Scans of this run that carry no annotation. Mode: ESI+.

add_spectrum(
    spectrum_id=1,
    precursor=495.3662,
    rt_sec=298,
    peaks=[(153.0532, 27), (169.0462, 5), (301.1401, 20), (391.0184, 31), (419.3409, 31), (419.3546, 90), (495.3734, 100)]
)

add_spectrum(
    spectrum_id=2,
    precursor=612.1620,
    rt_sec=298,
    peaks=[(207.0396, 9), (223.0624, 7), (281.0534, 21), (281.0704, 16), (297.0898, 38), (299.0850, 3), (355.0688, 36), (371.0909, 9), (371.1146, 12), (612.1587, 100)]
)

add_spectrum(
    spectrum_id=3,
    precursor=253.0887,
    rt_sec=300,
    peaks=[(59.0643, 43), (88.9388, 4), (114.9545, 4), (116.9686, 85), (134.9788, 7), (152.9885, 3), (195.0356, 100), (253.0878, 7)]
)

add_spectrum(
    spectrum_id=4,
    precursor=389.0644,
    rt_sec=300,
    peaks=[(116.9686, 34), (134.9784, 5), (152.9888, 3), (195.0359, 100), (371.0541, 18), (389.0649, 5)]
)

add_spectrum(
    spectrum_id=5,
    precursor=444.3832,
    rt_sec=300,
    peaks=[(55.0548, 1), (116.9627, 4), (116.9694, 26), (152.9941, 4), (178.0792, 11), (180.1018, 5), (195.0408, 5), (299.0215, 3), (416.3847, 7), (444.3853, 100)]
)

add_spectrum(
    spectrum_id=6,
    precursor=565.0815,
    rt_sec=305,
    peaks=[(116.9674, 3), (195.0362, 30), (268.9502, 4), (310.9985, 6), (329.0086, 16), (353.0457, 3), (371.0551, 100), (565.0826, 9)]
)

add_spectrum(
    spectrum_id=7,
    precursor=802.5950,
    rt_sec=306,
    peaks=[(184.0725, 23), (608.4670, 20), (784.5861, 100), (802.5906, 73)]
)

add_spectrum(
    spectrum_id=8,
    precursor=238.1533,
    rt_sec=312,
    peaks=[(84.0824, 7), (88.9392, 7), (116.9692, 100), (117.9724, 71), (134.9781, 12), (135.9810, 8), (195.0383, 45), (196.0399, 82), (221.1572, 35), (238.1564, 35)]
)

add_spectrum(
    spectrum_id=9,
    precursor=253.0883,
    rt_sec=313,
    peaks=[(59.0644, 41), (88.9386, 2), (114.9527, 3), (116.9690, 72), (134.9791, 6), (152.9888, 2), (195.0363, 100), (253.0874, 9)]
)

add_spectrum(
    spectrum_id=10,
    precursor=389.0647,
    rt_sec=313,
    peaks=[(116.9690, 33), (134.9790, 5), (152.9898, 3), (195.0364, 100), (371.0549, 17), (389.0656, 5)]
)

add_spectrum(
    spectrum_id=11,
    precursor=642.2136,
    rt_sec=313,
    peaks=[(195.0352, 14), (237.0784, 16), (267.0009, 18), (281.0485, 20), (341.0256, 15), (355.0696, 87), (371.1022, 34), (371.1242, 14), (593.1525, 37), (642.2075, 100)]
)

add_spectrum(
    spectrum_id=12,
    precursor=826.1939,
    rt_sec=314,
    peaks=[(614.1605, 8), (616.1786, 3), (631.1647, 4), (632.1700, 99), (808.5931, 8), (826.1996, 100)]
)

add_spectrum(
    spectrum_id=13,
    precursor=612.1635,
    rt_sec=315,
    peaks=[(207.0321, 10), (223.0639, 23), (267.0004, 5), (281.0510, 100), (297.0824, 58), (299.0626, 12), (355.0707, 67), (373.0832, 7), (595.1344, 22), (612.1633, 45)]
)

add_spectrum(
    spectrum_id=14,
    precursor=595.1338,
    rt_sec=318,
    peaks=[(207.0388, 10), (223.0580, 17), (265.0135, 5), (266.9989, 5), (281.0487, 100), (297.0839, 42), (355.0696, 74), (401.1904, 38), (401.2108, 10), (595.1362, 16)]
)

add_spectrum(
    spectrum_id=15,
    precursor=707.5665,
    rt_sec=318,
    peaks=[(184.0760, 4), (513.3934, 3), (524.5008, 12), (524.5179, 3), (648.4960, 32), (690.5208, 2), (707.5663, 100)]
)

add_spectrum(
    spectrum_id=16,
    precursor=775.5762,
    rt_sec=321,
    peaks=[(184.0732, 30), (209.1179, 1), (309.3044, 1), (445.2046, 3), (715.4586, 12), (716.4613, 1), (757.4730, 4), (757.5530, 1), (766.3773, 1), (775.5724, 100)]
)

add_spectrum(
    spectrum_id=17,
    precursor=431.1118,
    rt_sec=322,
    peaks=[(116.9684, 23), (134.9800, 5), (165.0926, 4), (167.0722, 12), (193.0845, 3), (195.0360, 64), (207.1055, 4), (237.0828, 100), (413.3512, 4), (431.1105, 8)]
)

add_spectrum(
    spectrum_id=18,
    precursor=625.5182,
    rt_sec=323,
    peaks=[(116.9686, 9), (195.0359, 100), (339.2888, 10), (431.3524, 5), (625.5193, 80)]
)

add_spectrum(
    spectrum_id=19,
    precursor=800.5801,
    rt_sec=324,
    peaks=[(146.9907, 1), (184.0734, 16), (617.4535, 22), (741.4495, 30), (782.5427, 5), (800.5800, 100)]
)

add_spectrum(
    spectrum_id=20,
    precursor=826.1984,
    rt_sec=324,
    peaks=[(614.1662, 10), (616.1628, 3), (616.1906, 4), (619.1595, 2), (632.1722, 100), (632.7885, 2), (648.1567, 2), (808.5908, 7), (826.2028, 88)]
)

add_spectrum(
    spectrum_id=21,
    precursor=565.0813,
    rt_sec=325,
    peaks=[(116.9687, 3), (195.0358, 26), (268.9509, 3), (310.9974, 5), (329.0082, 13), (353.0453, 4), (371.0556, 100), (565.0839, 9)]
)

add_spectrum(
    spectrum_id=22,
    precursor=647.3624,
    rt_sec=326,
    peaks=[(187.0374, 13), (201.0417, 4), (217.0173, 6), (259.0599, 3), (453.3340, 100), (453.3774, 4), (453.3960, 8), (546.3528, 4), (647.3618, 59)]
)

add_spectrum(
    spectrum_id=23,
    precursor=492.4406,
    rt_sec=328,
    peaks=[(165.1026, 3), (411.1050, 10), (429.3767, 100), (447.3384, 21), (462.2817, 16)]
)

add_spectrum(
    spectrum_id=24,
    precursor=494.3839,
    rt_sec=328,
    peaks=[(196.0397, 3), (210.0782, 3), (380.3529, 6), (416.3586, 6), (435.3844, 7), (453.3502, 3), (453.3895, 99), (453.4132, 17), (476.3631, 5), (494.3827, 100)]
)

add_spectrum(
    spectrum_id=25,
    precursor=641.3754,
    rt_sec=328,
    peaks=[(116.9694, 7), (195.0364, 100), (195.0583, 5), (371.0397, 4), (389.0612, 3), (452.3583, 10), (624.3087, 12)]
)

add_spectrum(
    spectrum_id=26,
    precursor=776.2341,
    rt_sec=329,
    peaks=[(281.0516, 44), (297.0824, 18), (341.0183, 39), (355.0704, 89), (371.1017, 100), (429.0891, 55), (445.1201, 60), (503.1070, 41), (741.1953, 39), (776.2313, 90)]
)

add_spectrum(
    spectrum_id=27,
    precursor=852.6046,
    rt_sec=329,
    peaks=[(184.0737, 31), (450.3000, 3), (526.3204, 2), (616.1743, 10), (624.2943, 2), (712.5400, 3), (792.5093, 5), (834.5993, 100), (849.7661, 6), (852.5978, 97)]
)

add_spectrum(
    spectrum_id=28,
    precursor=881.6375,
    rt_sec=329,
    peaks=[(184.0713, 2), (698.5794, 20), (711.5488, 2), (799.5655, 1), (821.5176, 1), (821.6116, 1), (822.5756, 34), (852.5110, 2), (863.5558, 1), (881.6470, 100)]
)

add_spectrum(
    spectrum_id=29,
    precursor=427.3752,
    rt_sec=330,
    peaks=[(121.1037, 20), (139.1130, 12), (151.0767, 7), (165.0910, 11), (185.1180, 100), (191.1022, 11), (232.9851, 14), (297.2503, 23), (315.2462, 30), (367.0734, 12)]
)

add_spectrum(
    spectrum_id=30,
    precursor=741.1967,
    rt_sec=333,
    peaks=[(147.0648, 10), (184.0738, 51), (221.0883, 14), (281.0501, 83), (341.0206, 32), (355.0728, 26), (415.0347, 34), (429.0900, 42), (503.1086, 100), (741.1928, 98)]
)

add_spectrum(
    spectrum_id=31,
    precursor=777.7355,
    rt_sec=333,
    peaks=[(184.0750, 53), (342.0211, 24), (355.0702, 48), (356.0696, 32), (371.1013, 44), (372.1023, 48), (504.1071, 28), (594.4574, 100), (718.4493, 99), (742.1909, 38)]
)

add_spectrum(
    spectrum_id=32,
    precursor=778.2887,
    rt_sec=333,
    peaks=[(355.0705, 93), (356.0706, 52), (357.0687, 92), (371.1013, 100), (372.1025, 55), (373.1003, 93), (431.0872, 60), (447.1185, 68), (505.1053, 56), (743.1936, 93)]
)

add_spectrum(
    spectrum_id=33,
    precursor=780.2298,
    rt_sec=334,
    peaks=[(343.0161, 6), (355.0696, 6), (357.0675, 15), (358.0677, 6), (372.1026, 6), (373.0990, 15), (431.0874, 7), (447.1163, 8), (745.1907, 13), (780.2286, 100)]
)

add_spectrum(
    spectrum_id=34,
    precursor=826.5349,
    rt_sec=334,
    peaks=[(184.0738, 28), (632.1696, 10), (643.4692, 9), (767.4590, 9), (808.5842, 100)]
)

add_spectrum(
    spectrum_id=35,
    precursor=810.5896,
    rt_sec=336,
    peaks=[(184.0734, 14), (498.1504, 2), (557.1653, 9), (616.1768, 100), (752.5248, 4), (810.5982, 87)]
)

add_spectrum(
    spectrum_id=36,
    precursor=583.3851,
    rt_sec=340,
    peaks=[(116.9688, 5), (163.1124, 4), (195.0367, 45), (219.1743, 100), (310.9965, 4), (371.0563, 32), (389.0648, 22), (510.3018, 3), (565.0790, 22), (583.3834, 58)]
)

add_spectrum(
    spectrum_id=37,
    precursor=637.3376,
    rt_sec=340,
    peaks=[(173.0384, 3), (229.0969, 2), (267.1544, 2), (281.1249, 5), (297.1268, 4), (311.1355, 3), (353.1871, 22), (367.2029, 2), (431.1759, 14), (637.3392, 100)]
)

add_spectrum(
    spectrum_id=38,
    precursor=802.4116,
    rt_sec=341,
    peaks=[(203.1436, 2), (219.1749, 100), (220.1780, 47), (619.4700, 2), (729.4648, 4), (743.4618, 2), (785.5284, 24)]
)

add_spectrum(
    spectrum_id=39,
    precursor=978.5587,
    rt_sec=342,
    peaks=[(116.9681, 5), (195.0358, 72), (784.5685, 9), (784.6025, 2), (803.5435, 2), (918.4863, 4), (978.5476, 100)]
)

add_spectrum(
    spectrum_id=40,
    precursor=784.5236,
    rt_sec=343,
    peaks=[(184.0735, 100), (185.0789, 4), (186.0768, 6), (219.1745, 100), (313.2703, 3), (599.5063, 6), (726.5671, 4), (780.5551, 7), (782.1157, 4)]
)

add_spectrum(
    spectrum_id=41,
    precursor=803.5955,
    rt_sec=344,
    peaks=[(184.0731, 29), (219.1739, 12), (220.1778, 10), (221.1799, 2), (619.4698, 1), (620.4716, 5), (744.4608, 5), (785.5893, 1), (786.5308, 3), (803.5984, 100)]
)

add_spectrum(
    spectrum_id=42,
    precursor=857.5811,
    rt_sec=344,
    peaks=[(184.0731, 17), (185.0767, 7), (186.0761, 2), (219.1740, 3), (220.1769, 2), (620.4696, 3), (647.5048, 1), (797.4605, 2), (803.5455, 5), (857.5791, 100)]
)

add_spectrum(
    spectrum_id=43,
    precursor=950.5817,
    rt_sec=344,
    peaks=[(184.0736, 10), (756.5526, 100), (950.5794, 29)]
)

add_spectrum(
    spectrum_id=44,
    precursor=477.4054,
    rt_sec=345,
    peaks=[(59.0659, 34), (195.0396, 18), (207.0374, 6), (445.3710, 9), (477.4004, 100)]
)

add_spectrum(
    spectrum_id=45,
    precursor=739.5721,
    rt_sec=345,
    peaks=[(125.0002, 6), (146.9798, 1), (184.0729, 54), (264.2629, 3), (556.5065, 17), (598.4927, 4), (680.4845, 3), (680.5034, 6), (703.5834, 4), (739.5682, 100)]
)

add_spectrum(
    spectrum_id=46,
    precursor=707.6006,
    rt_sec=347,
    peaks=[(86.0974, 3), (124.9982, 7), (127.0050, 3), (184.0736, 100), (185.0762, 45), (186.0777, 57), (187.0807, 13), (188.0845, 5), (689.5781, 4)]
)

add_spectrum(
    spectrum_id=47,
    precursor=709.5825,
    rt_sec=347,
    peaks=[(86.0970, 1), (184.0744, 2), (496.5013, 3), (520.5059, 1), (526.5185, 16), (650.5120, 28), (709.5855, 100)]
)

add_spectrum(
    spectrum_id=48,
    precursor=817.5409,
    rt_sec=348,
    peaks=[(125.0023, 11), (179.1057, 14), (184.0737, 100), (219.1730, 41), (520.3504, 6), (544.3277, 7), (744.4736, 15), (806.5189, 6), (806.5655, 48), (817.5428, 97)]
)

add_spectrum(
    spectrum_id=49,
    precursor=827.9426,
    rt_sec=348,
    peaks=[(184.0743, 45), (185.0771, 7), (525.3832, 3), (769.5538, 7), (769.5808, 3), (807.5783, 4), (809.5909, 100)]
)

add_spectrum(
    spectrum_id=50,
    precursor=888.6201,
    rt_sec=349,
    peaks=[(184.0731, 11), (628.5414, 8), (669.4797, 2), (830.5704, 100), (888.6213, 15)]
)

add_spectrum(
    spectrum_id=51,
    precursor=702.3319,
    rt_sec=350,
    peaks=[(184.0745, 100), (281.0529, 8), (355.0700, 71), (371.0971, 24), (371.1146, 14), (429.0816, 21)]
)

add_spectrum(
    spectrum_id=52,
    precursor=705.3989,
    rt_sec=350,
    peaks=[(125.0001, 5), (184.0734, 100), (185.0767, 32), (186.0779, 10), (686.5577, 3), (687.5652, 4)]
)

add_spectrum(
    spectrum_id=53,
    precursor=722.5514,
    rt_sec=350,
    peaks=[(104.1072, 1), (184.0728, 8), (280.2636, 4), (502.4973, 15), (520.5063, 4), (682.4426, 3), (693.0098, 4), (693.0420, 3), (722.5480, 100)]
)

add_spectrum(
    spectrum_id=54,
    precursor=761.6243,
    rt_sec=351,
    peaks=[(184.0737, 38), (703.5736, 100)]
)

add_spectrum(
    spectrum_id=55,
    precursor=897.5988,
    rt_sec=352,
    peaks=[(184.0731, 24), (703.5739, 100), (897.6029, 23)]
)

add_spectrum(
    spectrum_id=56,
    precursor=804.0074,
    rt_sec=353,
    peaks=[(124.9998, 9), (184.0741, 100), (185.0775, 4), (502.3251, 7), (520.3658, 4), (599.5139, 6), (745.5570, 11), (782.5624, 38), (782.5958, 12), (783.5689, 14)]
)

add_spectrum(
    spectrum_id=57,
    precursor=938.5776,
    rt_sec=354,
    peaks=[(184.0732, 12), (627.5358, 9), (744.5555, 100), (938.5838, 28)]
)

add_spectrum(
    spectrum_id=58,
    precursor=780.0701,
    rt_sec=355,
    peaks=[(184.0726, 100), (185.0854, 18), (284.0466, 7)]
)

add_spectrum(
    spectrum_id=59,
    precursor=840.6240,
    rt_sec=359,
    peaks=[(184.0732, 19), (627.5333, 7), (657.4861, 4), (755.5392, 2), (781.4793, 4), (782.5682, 100)]
)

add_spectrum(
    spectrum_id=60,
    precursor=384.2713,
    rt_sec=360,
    peaks=[(162.9474, 42), (184.0836, 6), (222.0163, 7), (239.0019, 6), (240.1252, 5), (262.2501, 16), (264.2692, 7), (318.2289, 4), (375.2649, 10), (384.2726, 100)]
)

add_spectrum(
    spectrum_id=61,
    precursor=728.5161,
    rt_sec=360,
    peaks=[(146.9831, 3), (184.0717, 4), (523.4710, 4), (523.5149, 1), (545.4560, 8), (545.5110, 4), (557.1670, 4), (669.4491, 13), (669.5029, 10), (728.5215, 100)]
)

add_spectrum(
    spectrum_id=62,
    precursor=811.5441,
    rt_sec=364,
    peaks=[(184.0730, 100), (185.0771, 33), (186.0782, 28), (187.0824, 7), (616.1768, 22), (617.1775, 73), (626.5211, 20), (628.5370, 6), (638.0809, 7), (809.0405, 9)]
)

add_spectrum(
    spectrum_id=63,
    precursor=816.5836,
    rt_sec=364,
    peaks=[(184.0732, 22), (611.5035, 3), (627.5349, 4), (633.4847, 1), (806.5652, 9), (806.6001, 2), (807.5734, 21), (808.5774, 26), (809.5779, 8), (816.5908, 100)]
)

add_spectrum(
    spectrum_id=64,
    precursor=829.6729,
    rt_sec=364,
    peaks=[(146.9819, 4), (184.0736, 3), (624.5070, 9), (645.4890, 12), (646.4890, 88), (769.4782, 10), (770.4814, 100), (826.9293, 5), (829.6749, 3)]
)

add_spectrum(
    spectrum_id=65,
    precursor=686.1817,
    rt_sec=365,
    peaks=[(207.0338, 5), (223.0644, 17), (266.9978, 15), (281.0518, 35), (297.0807, 13), (341.0145, 6), (355.0700, 100), (371.1022, 65), (429.0875, 14), (686.1797, 83)]
)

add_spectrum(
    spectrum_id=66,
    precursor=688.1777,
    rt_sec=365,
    peaks=[(281.0521, 21), (283.0490, 22), (355.0701, 42), (356.0730, 23), (357.0687, 60), (371.1016, 24), (372.1022, 17), (373.0970, 43), (429.0806, 16), (688.1804, 100)]
)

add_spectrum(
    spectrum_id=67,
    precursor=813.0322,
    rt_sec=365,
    peaks=[(125.0025, 13), (184.0744, 100), (623.4984, 4), (627.5273, 4), (629.5074, 7), (629.5253, 21), (753.5057, 16)]
)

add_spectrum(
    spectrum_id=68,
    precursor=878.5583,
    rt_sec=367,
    peaks=[(184.0747, 2), (550.3093, 2), (695.5002, 23), (781.0516, 2), (781.5549, 8), (819.4905, 18), (819.5524, 1), (820.5759, 2), (875.7996, 2), (878.5694, 100)]
)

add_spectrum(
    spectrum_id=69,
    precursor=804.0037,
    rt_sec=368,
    peaks=[(86.1005, 16), (184.0738, 58), (185.0750, 10), (198.0909, 13), (621.4872, 21), (732.6149, 5), (745.4882, 17), (782.5655, 74), (783.5751, 100), (784.5742, 44)]
)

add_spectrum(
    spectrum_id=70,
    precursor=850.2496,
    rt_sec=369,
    peaks=[(266.9991, 15), (281.0515, 27), (341.0184, 31), (355.0706, 100), (371.1016, 72), (429.0888, 40), (445.1202, 45), (503.1075, 14), (815.2138, 33), (850.2504, 100)]
)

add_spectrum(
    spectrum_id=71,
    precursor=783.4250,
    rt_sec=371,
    peaks=[(86.0986, 2), (125.0008, 6), (184.0742, 100), (185.0765, 25), (781.0856, 10)]
)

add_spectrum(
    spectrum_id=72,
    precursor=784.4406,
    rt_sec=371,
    peaks=[(125.0005, 4), (184.0738, 100), (185.0766, 33), (186.0779, 12), (782.0873, 7)]
)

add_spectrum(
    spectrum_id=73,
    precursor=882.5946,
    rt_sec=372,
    peaks=[(184.0736, 13), (528.3309, 1), (550.3294, 1), (613.5399, 1), (822.3400, 1), (822.4856, 2), (882.5997, 100)]
)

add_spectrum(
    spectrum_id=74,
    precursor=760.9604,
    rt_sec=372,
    peaks=[(86.0983, 2), (125.0003, 5), (184.0740, 100), (185.0767, 30), (186.0781, 11), (758.1608, 4)]
)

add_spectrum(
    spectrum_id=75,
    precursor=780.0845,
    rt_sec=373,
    peaks=[(125.0000, 8), (184.0741, 100), (185.0766, 25), (186.0784, 15), (721.4650, 5), (758.5726, 43), (758.6089, 4), (759.5695, 53), (760.5826, 24)]
)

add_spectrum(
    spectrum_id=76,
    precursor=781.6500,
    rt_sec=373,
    peaks=[(146.9829, 9), (184.0731, 68), (502.3290, 6), (576.5117, 19), (597.4855, 12), (598.4890, 66), (721.4774, 10), (722.4758, 100), (758.5696, 11), (779.1118, 5)]
)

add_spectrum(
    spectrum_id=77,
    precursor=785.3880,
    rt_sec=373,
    peaks=[(125.0011, 4), (184.0737, 100), (185.0764, 35), (186.0780, 23), (187.0816, 3), (783.5743, 3)]
)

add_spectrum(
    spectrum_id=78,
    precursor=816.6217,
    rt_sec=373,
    peaks=[(184.0733, 17), (758.5687, 100)]
)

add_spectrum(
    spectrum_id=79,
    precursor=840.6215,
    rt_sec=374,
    peaks=[(184.0736, 17), (782.5670, 100), (840.6240, 13)]
)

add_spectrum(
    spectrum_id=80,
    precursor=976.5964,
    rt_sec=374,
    peaks=[(184.0735, 12), (782.5674, 100), (976.5938, 19)]
)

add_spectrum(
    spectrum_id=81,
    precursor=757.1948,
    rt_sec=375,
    peaks=[(184.0726, 100), (478.3291, 4), (502.3304, 3), (696.4474, 10)]
)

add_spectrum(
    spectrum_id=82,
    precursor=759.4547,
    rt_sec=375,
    peaks=[(125.0006, 5), (184.0741, 100), (185.0764, 22), (757.1662, 7)]
)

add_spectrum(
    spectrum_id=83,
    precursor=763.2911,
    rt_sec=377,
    peaks=[(184.0739, 100), (185.0770, 47), (186.0790, 35), (760.1898, 12)]
)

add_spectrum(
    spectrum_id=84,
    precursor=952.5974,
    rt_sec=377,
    peaks=[(184.0734, 13), (758.5687, 100), (952.5965, 27)]
)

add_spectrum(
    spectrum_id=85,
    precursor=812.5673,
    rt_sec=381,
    peaks=[(184.0728, 22), (185.0764, 6), (186.0777, 5), (341.3054, 9), (627.5333, 100)]
)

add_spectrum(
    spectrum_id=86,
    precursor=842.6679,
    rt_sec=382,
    peaks=[(184.0729, 18), (783.4890, 2), (784.5847, 100)]
)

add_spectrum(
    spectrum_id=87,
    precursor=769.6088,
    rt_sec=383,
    peaks=[(184.0727, 4), (579.5337, 11), (580.5379, 100), (752.5507, 8)]
)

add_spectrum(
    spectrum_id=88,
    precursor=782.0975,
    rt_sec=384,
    peaks=[(184.0725, 100), (721.4803, 14), (780.5591, 19)]
)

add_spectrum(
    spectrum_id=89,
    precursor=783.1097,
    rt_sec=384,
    peaks=[(125.0032, 2), (184.0733, 100)]
)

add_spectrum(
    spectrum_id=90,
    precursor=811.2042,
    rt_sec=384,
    peaks=[(124.9997, 7), (184.0740, 100), (185.0764, 32), (186.0779, 9), (616.1767, 22), (617.1769, 57), (784.5782, 15), (796.5883, 28), (808.5851, 17), (811.2093, 41)]
)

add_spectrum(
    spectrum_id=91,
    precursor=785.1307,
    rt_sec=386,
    peaks=[(86.0985, 2), (125.0003, 5), (184.0737, 100), (185.0763, 2), (782.0927, 3)]
)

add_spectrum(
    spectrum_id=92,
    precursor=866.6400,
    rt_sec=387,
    peaks=[(184.0734, 15), (808.5854, 100), (866.6395, 14)]
)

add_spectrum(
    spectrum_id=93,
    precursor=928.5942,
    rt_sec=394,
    peaks=[(184.0731, 11), (734.5687, 100), (928.5968, 25)]
)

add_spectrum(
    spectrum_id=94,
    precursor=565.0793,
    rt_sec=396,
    peaks=[(116.9697, 6), (195.0370, 27), (268.9508, 4), (310.9947, 5), (329.0089, 16), (353.0492, 6), (371.0534, 100), (565.0828, 12)]
)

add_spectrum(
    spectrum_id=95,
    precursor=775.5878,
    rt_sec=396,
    peaks=[(184.0742, 16), (185.0768, 4), (385.2728, 12), (386.2769, 14), (387.2912, 3), (388.2877, 4), (390.2776, 7), (391.2789, 6), (634.5208, 6), (775.5917, 100)]
)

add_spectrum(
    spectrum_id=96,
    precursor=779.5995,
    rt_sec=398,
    peaks=[(478.3302, 17), (504.3443, 12), (577.5206, 6), (596.5406, 19), (638.4336, 4), (651.4393, 5), (666.3024, 5), (720.5315, 24), (720.5751, 3), (779.6014, 100)]
)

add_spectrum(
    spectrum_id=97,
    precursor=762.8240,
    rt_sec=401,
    peaks=[(125.0007, 4), (184.0739, 100), (185.0767, 33), (186.0781, 14), (760.1741, 5)]
)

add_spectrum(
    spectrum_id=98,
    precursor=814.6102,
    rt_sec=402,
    peaks=[(184.0742, 10), (185.0773, 3), (186.0800, 5), (341.3055, 2), (628.5368, 3), (629.5471, 13), (755.5188, 3), (811.9838, 1), (812.0436, 1), (814.6149, 100)]
)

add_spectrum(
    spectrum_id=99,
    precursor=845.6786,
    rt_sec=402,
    peaks=[(184.0724, 45), (506.3541, 12), (506.3701, 9), (550.3263, 33), (651.5272, 7), (662.5222, 12), (673.5150, 15), (797.5001, 31), (834.5959, 61), (845.6678, 100)]
)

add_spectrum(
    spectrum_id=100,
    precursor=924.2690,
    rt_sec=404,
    peaks=[(266.9998, 9), (281.0523, 16), (341.0190, 22), (355.0713, 62), (371.1027, 58), (429.0895, 50), (445.1207, 36), (503.1077, 8), (889.2323, 28), (924.2682, 100)]
)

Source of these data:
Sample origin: Rattus norvegicus
Material: plasma
Method: QTOF positive mode
Study: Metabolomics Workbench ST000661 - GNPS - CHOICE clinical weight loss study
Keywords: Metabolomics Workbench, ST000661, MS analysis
